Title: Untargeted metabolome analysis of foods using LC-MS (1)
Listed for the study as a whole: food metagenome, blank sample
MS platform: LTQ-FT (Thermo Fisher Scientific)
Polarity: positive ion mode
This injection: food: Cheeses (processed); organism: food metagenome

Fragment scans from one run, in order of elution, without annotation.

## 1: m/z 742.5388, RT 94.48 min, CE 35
mz_array <- c(601.5176, 602.7813, 603.6349)
intensity_array <- c(7.9, 24.1, 100.0)

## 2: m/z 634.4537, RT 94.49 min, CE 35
mz_array <- c(291.2576, 335.2348, 491.2091, 617.2781)
intensity_array <- c(4.8, 5.4, 5.0, 100.0)

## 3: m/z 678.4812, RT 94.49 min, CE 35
mz_array <- c(291.1777, 573.2805, 661.3857)
intensity_array <- c(5.7, 4.7, 100.0)

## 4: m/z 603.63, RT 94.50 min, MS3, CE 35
mz_array <- c(245.7180, 263.3194, 265.3577, 266.5715, 319.3490, 320.4084, 321.8120, 339.4344, 511.6411, 529.5372)
intensity_array <- c(39.0, 26.3, 32.6, 57.9, 50.7, 43.3, 48.1, 28.3, 23.5, 100.0)

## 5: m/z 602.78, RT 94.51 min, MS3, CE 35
mz_array <- c(247.2328, 248.4366, 261.3937, 265.3211, 266.4818, 319.5645, 320.5807, 340.1291, 346.5710, 528.4951)
intensity_array <- c(43.5, 48.6, 100.0, 59.0, 95.1, 39.6, 82.4, 38.9, 74.9, 31.2)

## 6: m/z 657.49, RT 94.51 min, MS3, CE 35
mz_array <- c(184.0974, 474.5159, 598.5560)
intensity_array <- c(10.6, 13.3, 100.0)

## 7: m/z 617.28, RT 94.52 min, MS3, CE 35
mz_array <- c(177.0951, 220.9841, 247.1871, 265.0384, 291.1730, 299.1327, 335.1725, 491.2941, 529.1548, 573.1976)
intensity_array <- c(17.0, 14.6, 38.2, 14.9, 100.0, 22.0, 76.6, 45.0, 49.6, 49.0)

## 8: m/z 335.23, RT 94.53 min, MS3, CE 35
mz_array <- c(247.1945)
intensity_array <- c(100.0)

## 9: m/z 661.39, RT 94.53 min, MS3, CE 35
mz_array <- c(291.2385, 299.2769, 335.0862, 403.2634, 467.4059, 491.2114, 529.2858, 535.2399, 617.2841, 643.1797)
intensity_array <- c(100.0, 33.2, 53.1, 24.3, 28.5, 30.3, 25.1, 51.8, 69.2, 32.1)

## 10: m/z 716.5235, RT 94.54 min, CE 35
mz_array <- c(576.4470, 577.6342)
intensity_array <- c(100.0, 14.2)

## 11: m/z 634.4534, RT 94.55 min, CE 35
mz_array <- c(291.2628, 335.1646, 617.2789)
intensity_array <- c(5.3, 5.1, 100.0)

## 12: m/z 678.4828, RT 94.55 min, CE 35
mz_array <- c(291.2949, 335.0457, 535.2811, 617.3353, 661.3646)
intensity_array <- c(4.0, 5.0, 4.8, 5.1, 100.0)

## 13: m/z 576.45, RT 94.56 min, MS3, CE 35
mz_array <- c(189.2299, 222.2573, 239.0532, 240.1594, 263.3126, 264.1390, 319.3552, 320.2956, 501.8559, 502.6483)
intensity_array <- c(26.2, 22.6, 36.5, 30.5, 100.0, 64.5, 96.2, 67.2, 20.9, 55.7)

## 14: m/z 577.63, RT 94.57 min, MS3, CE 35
mz_array <- c(175.0682, 245.2965, 263.1959, 264.2893, 265.3116, 314.3677, 319.3840, 320.4225, 503.6021, 520.5897)
intensity_array <- c(33.7, 43.9, 100.0, 87.8, 71.4, 33.7, 31.7, 79.5, 65.6, 41.9)

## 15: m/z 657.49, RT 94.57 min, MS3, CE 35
mz_array <- c(236.1816, 474.6132, 598.3438, 598.9651)
intensity_array <- c(4.7, 60.6, 100.0, 18.0)

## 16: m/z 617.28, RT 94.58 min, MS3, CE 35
mz_array <- c(220.9296, 247.2552, 279.1992, 291.2017, 299.1388, 317.3146, 335.0403, 491.1150, 529.4394, 573.3857)
intensity_array <- c(18.0, 26.6, 16.9, 100.0, 19.6, 20.0, 86.5, 80.7, 32.2, 58.2)

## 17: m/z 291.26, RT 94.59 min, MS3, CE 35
mz_array <- c(96.9590, 121.3257, 147.0719, 149.2975, 247.2498)
intensity_array <- c(7.4, 5.1, 35.0, 6.3, 100.0)

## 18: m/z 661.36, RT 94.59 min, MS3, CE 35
mz_array <- c(221.0729, 255.2915, 261.2348, 291.2761, 309.2924, 335.0721, 529.4509, 535.0984, 573.4108, 617.3710)
intensity_array <- c(32.0, 29.2, 30.2, 100.0, 31.2, 81.3, 48.4, 44.1, 80.4, 54.3)

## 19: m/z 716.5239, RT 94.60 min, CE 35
mz_array <- c(575.8149, 576.7955, 577.5886)
intensity_array <- c(14.8, 51.8, 100.0)

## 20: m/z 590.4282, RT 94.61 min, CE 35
mz_array <- c(291.2892, 573.3762)
intensity_array <- c(4.2, 100.0)

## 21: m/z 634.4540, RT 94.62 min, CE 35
mz_array <- c(617.3293, 618.3150)
intensity_array <- c(69.8, 100.0)

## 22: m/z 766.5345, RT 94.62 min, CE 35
mz_array <- c(291.2097, 335.0991, 343.2617, 422.9840, 485.3945, 535.3849, 623.2534, 625.5728, 723.5394, 749.2590)
intensity_array <- c(11.1, 8.0, 4.2, 4.1, 8.4, 5.3, 4.1, 38.4, 11.8, 100.0)

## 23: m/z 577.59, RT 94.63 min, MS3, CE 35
mz_array <- c(240.1994, 245.4855, 246.4400, 247.2285, 263.3300, 264.4181, 266.2351, 319.4255, 320.4414, 502.5410)
intensity_array <- c(40.5, 21.4, 39.1, 25.9, 100.0, 44.2, 22.7, 30.7, 52.6, 70.0)

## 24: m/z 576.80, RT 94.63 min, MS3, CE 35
mz_array <- c(239.2712, 240.4808, 263.3250, 264.4106, 319.3882, 320.4077, 321.4755, 422.3029, 466.7974, 502.6105)
intensity_array <- c(68.3, 16.6, 55.6, 46.8, 69.2, 100.0, 20.9, 25.5, 14.2, 66.0)

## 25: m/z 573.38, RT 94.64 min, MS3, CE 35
mz_array <- c(235.0750, 247.2129, 255.1335, 291.2041, 317.1947, 335.0729, 359.2269, 447.1854, 485.3504, 529.2460)
intensity_array <- c(12.5, 12.0, 12.3, 100.0, 8.2, 30.6, 10.8, 60.1, 18.9, 24.2)

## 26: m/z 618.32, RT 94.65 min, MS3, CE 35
mz_array <- c(247.1044, 291.2664, 292.3675, 299.1456, 317.2773, 335.0715, 491.2089, 492.2558, 530.3080, 574.4763)
intensity_array <- c(24.1, 100.0, 36.6, 24.1, 32.8, 71.0, 61.5, 35.9, 36.0, 35.8)

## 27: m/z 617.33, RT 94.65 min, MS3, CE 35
mz_array <- c(289.5386, 291.4030, 309.1360, 317.2736, 335.2349, 359.3189, 367.2100, 529.2695, 572.7028, 573.6010)
intensity_array <- c(28.7, 44.6, 31.0, 100.0, 92.6, 23.5, 27.4, 30.9, 57.4, 89.6)

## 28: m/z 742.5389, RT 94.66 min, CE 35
mz_array <- c(601.5852, 602.5576)
intensity_array <- c(75.5, 100.0)

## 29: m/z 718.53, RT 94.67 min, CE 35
mz_array <- c(576.4357, 577.5454)
intensity_array <- c(100.0, 24.7)

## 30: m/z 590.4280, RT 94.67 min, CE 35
mz_array <- c(291.2701, 573.2864)
intensity_array <- c(5.3, 100.0)

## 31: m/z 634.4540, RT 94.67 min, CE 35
mz_array <- c(291.2188, 617.2913, 618.2803)
intensity_array <- c(4.3, 84.8, 100.0)

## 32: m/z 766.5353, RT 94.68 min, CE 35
mz_array <- c(529.6118, 623.3663, 625.7204, 722.5274, 723.5477, 748.8624, 749.4875)
intensity_array <- c(5.0, 4.3, 18.9, 15.1, 13.8, 23.7, 100.0)

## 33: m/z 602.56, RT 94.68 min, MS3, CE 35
mz_array <- c(177.9940, 263.2028, 264.2064, 265.3305, 266.2581, 319.3019, 322.4377, 527.6110, 528.6188, 584.8896)
intensity_array <- c(17.3, 59.4, 32.0, 100.0, 31.5, 32.7, 23.3, 32.4, 32.0, 19.1)

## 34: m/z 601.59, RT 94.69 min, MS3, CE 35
mz_array <- c(175.1024, 189.0793, 235.2208, 245.2775, 247.2096, 263.1731, 265.3177, 319.3233, 321.2942, 527.4730)
intensity_array <- c(10.4, 15.3, 9.1, 11.9, 27.1, 46.9, 100.0, 38.5, 10.4, 28.4)

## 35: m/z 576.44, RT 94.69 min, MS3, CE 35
mz_array <- c(175.1291, 235.2351, 239.1210, 246.0826, 263.3057, 264.2446, 319.3221, 320.5491, 336.3413, 502.6380)
intensity_array <- c(47.9, 44.4, 30.6, 24.0, 100.0, 60.2, 97.1, 99.2, 25.4, 23.8)

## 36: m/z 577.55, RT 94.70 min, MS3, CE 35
mz_array <- c(189.1758, 221.1263, 238.9374, 240.0470, 263.2777, 264.3132, 284.1813, 319.3014, 320.2458, 502.5606)
intensity_array <- c(25.3, 17.6, 55.9, 49.5, 72.1, 67.5, 17.3, 50.9, 100.0, 49.8)

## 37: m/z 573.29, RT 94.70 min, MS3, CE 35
mz_array <- c(247.2367, 252.9941, 279.0200, 291.2422, 317.2770, 335.0677, 403.4052, 447.2979, 485.2855, 529.3832)
intensity_array <- c(22.1, 9.1, 12.2, 100.0, 15.8, 33.8, 10.2, 76.9, 24.5, 24.4)

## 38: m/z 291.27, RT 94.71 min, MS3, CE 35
mz_array <- c(134.9125, 247.1713)
intensity_array <- c(6.9, 100.0)

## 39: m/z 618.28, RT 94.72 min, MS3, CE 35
mz_array <- c(221.0704, 247.2442, 291.1971, 292.2838, 335.0818, 336.2825, 485.1868, 491.2327, 529.2465, 573.2258)
intensity_array <- c(20.6, 18.2, 100.0, 19.3, 81.6, 33.5, 21.8, 71.3, 43.5, 48.9)

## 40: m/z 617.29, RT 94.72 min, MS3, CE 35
mz_array <- c(273.3813, 291.2563, 323.1453, 335.1075, 342.8936, 359.2139, 379.0648, 491.1985, 518.6042, 573.2256)
intensity_array <- c(23.1, 98.5, 29.3, 56.6, 27.4, 20.8, 27.6, 100.0, 22.0, 23.2)

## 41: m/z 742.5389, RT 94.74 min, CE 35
mz_array <- c(601.5330)
intensity_array <- c(100.0)

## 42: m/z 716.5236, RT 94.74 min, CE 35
mz_array <- c(575.5421)
intensity_array <- c(100.0)

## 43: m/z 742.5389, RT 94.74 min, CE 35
mz_array <- c(601.5734, 602.6269)
intensity_array <- c(100.0, 92.7)

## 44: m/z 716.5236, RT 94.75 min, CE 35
mz_array <- c(575.5130, 576.5840)
intensity_array <- c(100.0, 10.1)

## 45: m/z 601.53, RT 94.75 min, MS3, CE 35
mz_array <- c(175.2547, 199.2400, 245.3028, 247.2107, 263.2160, 265.2805, 319.2898, 321.2823, 509.5737, 527.4456)
intensity_array <- c(13.8, 14.8, 44.4, 29.6, 85.5, 100.0, 87.9, 27.8, 30.2, 39.3)

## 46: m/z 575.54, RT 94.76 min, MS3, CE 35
mz_array <- c(177.1569, 239.0544, 245.2665, 262.7172, 263.3934, 313.4041, 319.4106, 483.7069, 501.6017, 519.4671)
intensity_array <- c(29.9, 100.0, 48.7, 15.5, 78.1, 15.8, 85.3, 16.2, 49.9, 15.5)

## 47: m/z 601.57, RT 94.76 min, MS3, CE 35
mz_array <- c(245.0573, 247.2712, 263.2962, 265.3322, 301.4194, 319.4089, 321.4640, 339.4209, 509.5955, 527.5760)
intensity_array <- c(10.3, 37.2, 99.3, 100.0, 16.5, 71.2, 14.3, 35.3, 29.0, 30.0)

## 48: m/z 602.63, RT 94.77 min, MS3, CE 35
mz_array <- c(247.1690, 263.3435, 264.5707, 265.4122, 266.2158, 319.3960, 320.3271, 340.4333, 527.5921, 528.6923)
intensity_array <- c(38.0, 89.9, 23.5, 81.2, 22.1, 100.0, 51.7, 22.3, 28.8, 42.7)

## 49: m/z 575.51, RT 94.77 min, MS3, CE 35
mz_array <- c(175.1068, 221.0559, 239.0222, 245.4834, 249.3339, 263.2276, 277.2928, 319.2865, 483.6093, 501.6267)
intensity_array <- c(22.9, 18.0, 85.1, 15.1, 19.0, 100.0, 18.6, 72.2, 12.9, 53.1)

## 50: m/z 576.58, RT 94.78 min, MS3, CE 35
mz_array <- c(175.1160, 188.8359, 238.7931, 239.4706, 263.2058, 265.2731, 319.3623, 335.3498, 501.7589, 502.6392)
intensity_array <- c(15.3, 10.4, 24.4, 27.2, 100.0, 18.3, 80.4, 19.5, 28.3, 14.9)

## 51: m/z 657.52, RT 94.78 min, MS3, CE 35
mz_array <- c(183.7373, 184.3586, 474.5923, 598.4077)
intensity_array <- c(5.0, 14.7, 35.2, 100.0)

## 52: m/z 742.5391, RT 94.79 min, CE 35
mz_array <- c(601.5362)
intensity_array <- c(100.0)

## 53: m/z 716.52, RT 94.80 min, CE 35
mz_array <- c(575.5324)
intensity_array <- c(100.0)

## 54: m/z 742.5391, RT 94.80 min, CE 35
mz_array <- c(601.5440, 602.5165)
intensity_array <- c(97.5, 100.0)

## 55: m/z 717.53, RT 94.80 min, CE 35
mz_array <- c(575.5214, 576.5507)
intensity_array <- c(100.0, 19.7)

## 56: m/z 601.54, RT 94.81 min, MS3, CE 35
mz_array <- c(247.2937, 263.1745, 265.2531, 301.2712, 319.4566, 321.2803, 339.3652, 509.6022, 527.4730, 545.2475)
intensity_array <- c(26.6, 100.0, 57.9, 20.7, 57.6, 25.8, 14.4, 17.0, 47.6, 16.6)

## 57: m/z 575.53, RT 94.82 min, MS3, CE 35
mz_array <- c(189.2427, 199.1350, 239.1064, 245.2054, 257.2533, 263.2584, 301.4465, 313.2566, 319.3143, 501.7136)
intensity_array <- c(13.6, 8.3, 56.6, 28.5, 9.5, 100.0, 9.4, 13.8, 74.9, 45.4)

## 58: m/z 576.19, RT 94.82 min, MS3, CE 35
mz_array <- c(175.1015, 235.1837, 239.1393, 245.2758, 248.9133, 263.3153, 301.3246, 319.3956, 501.6399, 519.5927)
intensity_array <- c(16.6, 7.8, 81.4, 30.9, 11.1, 100.0, 20.0, 66.5, 39.1, 13.5)

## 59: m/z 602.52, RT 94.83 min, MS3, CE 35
mz_array <- c(175.1587, 245.2771, 247.3965, 263.3064, 265.2467, 319.3050, 321.3632, 509.5585, 527.5129, 545.5472)
intensity_array <- c(15.2, 16.9, 12.5, 54.1, 100.0, 64.7, 17.7, 18.3, 40.6, 16.4)

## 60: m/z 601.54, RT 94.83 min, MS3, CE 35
mz_array <- c(245.5288, 249.2344, 263.0985, 265.2610, 303.2801, 319.3844, 321.2580, 491.7283, 509.4152, 527.6536)
intensity_array <- c(19.9, 49.1, 68.1, 100.0, 31.8, 65.6, 20.4, 53.5, 27.3, 20.9)

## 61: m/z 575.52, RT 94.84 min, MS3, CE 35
mz_array <- c(189.2620, 238.9907, 245.2457, 247.1234, 263.2814, 313.1994, 319.2246, 361.5504, 501.6638, 519.5294)
intensity_array <- c(27.5, 73.4, 37.9, 13.2, 97.0, 24.3, 100.0, 14.6, 71.7, 30.5)

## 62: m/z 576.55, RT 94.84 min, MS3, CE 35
mz_array <- c(175.2197, 221.1255, 237.6310, 239.0966, 245.3157, 263.2425, 265.3192, 301.4059, 319.2501, 501.6556)
intensity_array <- c(10.1, 17.7, 9.3, 58.9, 36.0, 100.0, 11.3, 18.1, 66.1, 36.3)

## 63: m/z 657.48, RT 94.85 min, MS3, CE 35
mz_array <- c(184.1118, 236.4077, 264.3296, 474.4368, 516.2485, 598.3840)
intensity_array <- c(41.0, 8.8, 4.9, 96.1, 8.7, 100.0)

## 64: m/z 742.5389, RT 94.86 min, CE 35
mz_array <- c(601.5290)
intensity_array <- c(100.0)

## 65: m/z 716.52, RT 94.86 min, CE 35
mz_array <- c(575.5114)
intensity_array <- c(100.0)

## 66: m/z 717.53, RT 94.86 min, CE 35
mz_array <- c(575.4995, 576.5209)
intensity_array <- c(100.0, 9.1)

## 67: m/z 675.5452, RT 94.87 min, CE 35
mz_array <- c(598.4935, 657.5581)
intensity_array <- c(9.1, 100.0)

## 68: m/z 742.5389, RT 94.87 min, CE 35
mz_array <- c(601.7259, 602.5870, 603.5481)
intensity_array <- c(18.3, 53.6, 100.0)

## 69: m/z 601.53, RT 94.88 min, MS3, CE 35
mz_array <- c(189.2422, 245.3141, 247.1740, 263.3308, 265.2390, 319.3042, 321.3898, 339.3798, 509.7106, 527.5699)
intensity_array <- c(14.0, 28.4, 20.1, 69.2, 100.0, 55.5, 12.0, 9.6, 13.4, 47.7)

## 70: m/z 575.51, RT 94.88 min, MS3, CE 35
mz_array <- c(175.1705, 205.1714, 239.0998, 245.2676, 263.3275, 313.4973, 319.3660, 371.6511, 501.5335, 519.4570)
intensity_array <- c(28.0, 11.9, 63.3, 12.6, 100.0, 14.6, 58.6, 9.1, 48.4, 11.5)

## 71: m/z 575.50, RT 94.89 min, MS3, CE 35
mz_array <- c(213.3083, 239.0276, 245.2330, 249.2923, 263.2679, 319.3259, 335.2591, 483.6641, 501.4736, 519.4362)
intensity_array <- c(13.8, 80.8, 26.7, 15.5, 100.0, 88.9, 14.5, 16.9, 43.4, 15.2)

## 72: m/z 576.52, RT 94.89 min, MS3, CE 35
mz_array <- c(175.2284, 185.1794, 239.1205, 245.3560, 263.1942, 264.1685, 301.1512, 319.2716, 501.4714, 519.5190)
intensity_array <- c(21.8, 15.8, 43.6, 34.3, 100.0, 17.6, 22.1, 88.4, 70.0, 24.9)

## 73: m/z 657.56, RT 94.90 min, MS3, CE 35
mz_array <- c(184.1197, 246.7177, 264.3122, 474.4430, 598.4484, 613.2007)
intensity_array <- c(14.7, 4.7, 7.1, 23.0, 100.0, 5.9)

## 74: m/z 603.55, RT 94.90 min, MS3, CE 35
mz_array <- c(218.2730, 248.6671, 263.5399, 265.4283, 266.4252, 320.5292, 324.6782, 339.6973, 529.6733, 547.0999)
intensity_array <- c(21.6, 14.2, 31.5, 100.0, 50.8, 20.4, 13.0, 15.3, 22.7, 22.4)

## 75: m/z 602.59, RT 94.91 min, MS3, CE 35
mz_array <- c(234.0232, 249.4198, 263.2871, 265.3522, 266.2155, 319.3469, 509.5817, 518.4966, 528.5099, 566.6594)
intensity_array <- c(42.6, 35.9, 26.3, 100.0, 17.5, 17.2, 34.7, 23.2, 42.2, 65.9)

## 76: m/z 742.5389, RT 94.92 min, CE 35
mz_array <- c(601.5576, 602.7979, 603.6608)
intensity_array <- c(11.2, 16.3, 100.0)

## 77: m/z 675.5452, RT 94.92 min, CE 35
mz_array <- c(598.6255, 657.4504, 658.5642)
intensity_array <- c(4.7, 100.0, 8.7)

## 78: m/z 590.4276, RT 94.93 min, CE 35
mz_array <- c(291.3199, 447.2889, 573.2890)
intensity_array <- c(5.4, 4.5, 100.0)

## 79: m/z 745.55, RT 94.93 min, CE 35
mz_array <- c(602.4526, 603.6522, 604.6804)
intensity_array <- c(19.0, 22.5, 100.0)

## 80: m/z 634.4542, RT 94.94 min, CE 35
mz_array <- c(617.2789)
intensity_array <- c(100.0)

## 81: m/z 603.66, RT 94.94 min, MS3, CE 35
mz_array <- c(204.1983, 243.3342, 246.4599, 248.3627, 263.2260, 265.4323, 266.3282, 267.3932, 320.3745, 339.3998)
intensity_array <- c(30.3, 25.1, 35.0, 28.9, 27.7, 100.0, 57.7, 63.4, 26.7, 59.0)

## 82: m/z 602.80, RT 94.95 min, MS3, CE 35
mz_array <- c(193.1257, 221.0448, 247.5767, 264.3761, 265.3615, 301.4262, 320.8246, 322.2823, 511.7254, 529.0561)
intensity_array <- c(29.4, 34.9, 48.9, 100.0, 21.1, 28.0, 45.3, 35.4, 59.9, 89.5)

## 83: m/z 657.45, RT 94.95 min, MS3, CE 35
mz_array <- c(183.9724, 474.4574, 598.5063)
intensity_array <- c(15.1, 18.6, 100.0)

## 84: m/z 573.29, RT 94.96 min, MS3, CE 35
mz_array <- c(221.0941, 235.0768, 291.1866, 317.2090, 323.1713, 335.1045, 359.3389, 447.1740, 485.4513, 529.2659)
intensity_array <- c(8.8, 9.7, 100.0, 13.3, 16.3, 23.6, 15.0, 86.3, 24.8, 19.6)

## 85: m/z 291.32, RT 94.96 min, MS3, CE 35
mz_array <- c(116.7925, 147.1372, 150.9599, 247.1302)
intensity_array <- c(26.0, 43.0, 23.2, 100.0)

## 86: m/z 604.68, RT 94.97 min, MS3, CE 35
mz_array <- c(228.9515, 250.4271, 263.2695, 265.7066, 266.4630, 270.3882, 326.5400, 340.3904, 452.3111, 530.6993)
intensity_array <- c(52.4, 36.5, 67.6, 40.5, 33.3, 64.6, 49.8, 30.7, 50.6, 100.0)

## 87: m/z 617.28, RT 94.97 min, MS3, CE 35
mz_array <- c(247.2227, 291.2236, 299.1429, 317.2236, 335.0419, 403.2306, 447.2301, 491.3112, 529.3143, 573.4105)
intensity_array <- c(30.2, 100.0, 21.3, 17.6, 70.4, 17.2, 21.7, 42.8, 27.0, 52.5)

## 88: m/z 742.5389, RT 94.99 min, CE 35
mz_array <- c(601.6161, 602.7377, 603.6674)
intensity_array <- c(9.4, 18.6, 100.0)

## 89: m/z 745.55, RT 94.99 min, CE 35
mz_array <- c(602.0368, 602.8666, 604.5032)
intensity_array <- c(5.3, 17.7, 100.0)

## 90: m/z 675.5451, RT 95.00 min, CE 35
mz_array <- c(195.7763, 421.2322, 591.3412, 600.0474, 632.0432, 641.5651, 645.2964, 659.4664)
intensity_array <- c(13.5, 9.7, 7.1, 4.8, 11.7, 8.5, 4.6, 100.0)

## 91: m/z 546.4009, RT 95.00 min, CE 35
mz_array <- c(403.2543, 529.2618)
intensity_array <- c(4.7, 100.0)

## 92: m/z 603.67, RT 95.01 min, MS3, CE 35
mz_array <- c(175.1173, 189.9162, 245.3960, 247.4491, 248.3344, 263.1273, 265.3365, 266.3856, 321.3891, 529.6130)
intensity_array <- c(15.0, 11.0, 12.5, 26.2, 22.1, 23.2, 100.0, 27.4, 16.9, 28.6)

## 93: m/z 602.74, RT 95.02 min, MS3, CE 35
mz_array <- c(246.3439, 247.3172, 263.1084, 265.3544, 266.2342, 319.3807, 320.2599, 412.6094, 528.7087, 546.3636)
intensity_array <- c(31.3, 59.1, 58.9, 100.0, 27.9, 40.0, 35.7, 29.4, 40.7, 61.8)

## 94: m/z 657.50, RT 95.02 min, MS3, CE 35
mz_array <- c(183.8628, 256.4140, 407.6184, 474.4632, 516.8677, 598.4093)
intensity_array <- c(4.9, 4.0, 4.5, 17.9, 6.5, 100.0)

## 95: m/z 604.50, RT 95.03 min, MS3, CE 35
mz_array <- c(202.8510, 264.5656, 265.8291, 266.5135, 320.3150, 336.3855, 340.2310, 403.4626, 529.4665, 530.7646)
intensity_array <- c(18.6, 21.8, 100.0, 22.9, 23.6, 15.2, 39.7, 25.2, 26.9, 25.4)

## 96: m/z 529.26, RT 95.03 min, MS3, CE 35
mz_array <- c(209.1580, 247.2126, 291.2701, 315.2238, 317.1292, 335.1974, 359.2505, 403.1936, 441.2906, 485.4214)
intensity_array <- c(7.3, 12.0, 37.1, 10.9, 7.4, 44.1, 7.7, 100.0, 8.1, 9.8)

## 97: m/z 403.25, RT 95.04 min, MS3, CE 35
mz_array <- c(133.1642, 165.1392, 177.1587, 209.0542, 220.6627, 252.8361, 258.3842, 265.0734, 296.8225, 359.2830)
intensity_array <- c(13.1, 26.9, 6.7, 100.0, 7.1, 33.4, 5.9, 5.9, 7.0, 5.9)

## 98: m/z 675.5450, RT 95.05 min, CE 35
mz_array <- c(599.3920, 657.4598, 658.5040)
intensity_array <- c(4.4, 100.0, 33.2)

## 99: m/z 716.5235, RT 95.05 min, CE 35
mz_array <- c(575.6827, 576.5803, 577.5499)
intensity_array <- c(11.9, 60.3, 100.0)

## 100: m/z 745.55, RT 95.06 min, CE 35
mz_array <- c(602.5878, 603.8338, 604.5904)
intensity_array <- c(19.3, 33.0, 100.0)

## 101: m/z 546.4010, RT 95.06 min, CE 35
mz_array <- c(403.2273, 529.2645)
intensity_array <- c(4.1, 100.0)

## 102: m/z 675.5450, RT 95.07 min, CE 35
mz_array <- c(399.6929, 536.3566, 589.7679, 620.2182, 658.7261, 659.5889)
intensity_array <- c(4.1, 4.7, 10.6, 9.3, 21.1, 100.0)

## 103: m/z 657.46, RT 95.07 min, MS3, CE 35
mz_array <- c(184.0545, 264.2259, 360.0986, 474.6867, 488.5717, 542.5178, 598.3004, 598.9040)
intensity_array <- c(8.5, 4.2, 4.2, 61.8, 7.3, 4.2, 100.0, 8.0)

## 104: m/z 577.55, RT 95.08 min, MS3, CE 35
mz_array <- c(178.0195, 193.2840, 237.0105, 246.2648, 263.3260, 265.3295, 320.3989, 485.6983, 502.5357, 503.7225)
intensity_array <- c(19.8, 36.1, 35.2, 37.3, 29.1, 33.9, 41.5, 31.8, 35.3, 100.0)

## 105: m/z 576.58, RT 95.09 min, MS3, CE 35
mz_array <- c(239.2520, 240.2131, 245.3380, 246.2273, 263.2729, 264.1262, 302.3746, 319.3691, 320.1850, 502.5617)
intensity_array <- c(39.5, 47.1, 36.1, 47.6, 74.4, 100.0, 35.7, 77.4, 54.1, 72.8)

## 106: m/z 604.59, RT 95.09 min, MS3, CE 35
mz_array <- c(185.4710, 225.1157, 247.0874, 252.3512, 265.1591, 266.3618, 267.4579, 268.2978, 512.5568, 550.9449)
intensity_array <- c(15.9, 26.2, 46.7, 16.6, 100.0, 75.5, 21.7, 26.2, 14.3, 14.9)

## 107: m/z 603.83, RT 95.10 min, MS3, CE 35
mz_array <- c(268.0811, 304.2187, 336.3335)
intensity_array <- c(17.3, 100.0, 27.4)

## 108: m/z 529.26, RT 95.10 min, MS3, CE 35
mz_array <- c(177.0534, 209.1564, 247.2372, 291.3510, 315.2476, 317.2602, 335.1465, 403.2419, 441.3052, 485.2396)
intensity_array <- c(7.2, 10.0, 14.5, 41.4, 12.6, 10.2, 52.6, 100.0, 8.8, 13.6)

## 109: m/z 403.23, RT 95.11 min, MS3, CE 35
mz_array <- c(121.0200, 132.9832, 163.2788, 164.9584, 178.9702, 208.8793, 253.0319, 265.0183, 315.1670, 359.1892)
intensity_array <- c(42.9, 11.2, 21.0, 48.5, 16.6, 100.0, 40.0, 12.8, 23.9, 33.0)

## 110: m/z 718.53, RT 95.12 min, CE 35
mz_array <- c(576.4747, 577.6231)
intensity_array <- c(100.0, 14.6)

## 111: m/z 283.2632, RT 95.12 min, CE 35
mz_array <- c(171.0829, 185.0202, 199.1288, 213.0569, 227.1898, 247.2048, 265.1721)
intensity_array <- c(5.7, 9.4, 7.4, 8.5, 5.9, 21.0, 100.0)

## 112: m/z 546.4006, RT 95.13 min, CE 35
mz_array <- c(529.2414)
intensity_array <- c(100.0)

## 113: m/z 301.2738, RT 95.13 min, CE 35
mz_array <- c(94.8612, 135.0097, 223.2813, 239.2986, 254.9388, 264.9430, 268.9746, 283.1630)
intensity_array <- c(21.4, 19.7, 19.6, 31.5, 84.1, 32.1, 19.6, 100.0)

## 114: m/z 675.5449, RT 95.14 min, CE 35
mz_array <- c(277.0996, 419.2930, 521.3224, 552.1591, 571.3722, 590.8530, 631.4324, 658.6240, 659.4715, 660.5565)
intensity_array <- c(4.5, 8.9, 16.0, 11.7, 7.1, 9.2, 9.2, 100.0, 92.2, 4.2)

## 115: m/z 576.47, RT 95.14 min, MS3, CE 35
mz_array <- c(178.1874, 239.0915, 246.3837, 263.2864, 264.1208, 319.3493, 320.2487, 336.2365, 501.8342, 502.5215)
intensity_array <- c(35.7, 65.6, 87.0, 93.4, 44.5, 100.0, 82.0, 28.6, 25.9, 65.1)

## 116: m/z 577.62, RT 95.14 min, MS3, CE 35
mz_array <- c(189.2323, 239.0594, 239.9915, 245.1644, 263.1391, 264.3000, 319.3581, 320.2934, 368.1337, 502.5925)
intensity_array <- c(25.8, 100.0, 23.0, 23.1, 25.8, 29.7, 74.9, 36.7, 21.3, 44.7)

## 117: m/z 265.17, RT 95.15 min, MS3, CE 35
mz_array <- c(149.1285, 247.2869)
intensity_array <- c(4.4, 100.0)

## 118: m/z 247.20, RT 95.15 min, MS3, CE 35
mz_array <- c(95.0523, 121.0192, 122.9933, 135.1292, 149.1357, 163.2287, 177.1685, 191.2076, 205.1994, 219.2746)
intensity_array <- c(36.4, 27.5, 25.2, 38.1, 97.2, 100.0, 63.2, 89.4, 37.4, 29.9)
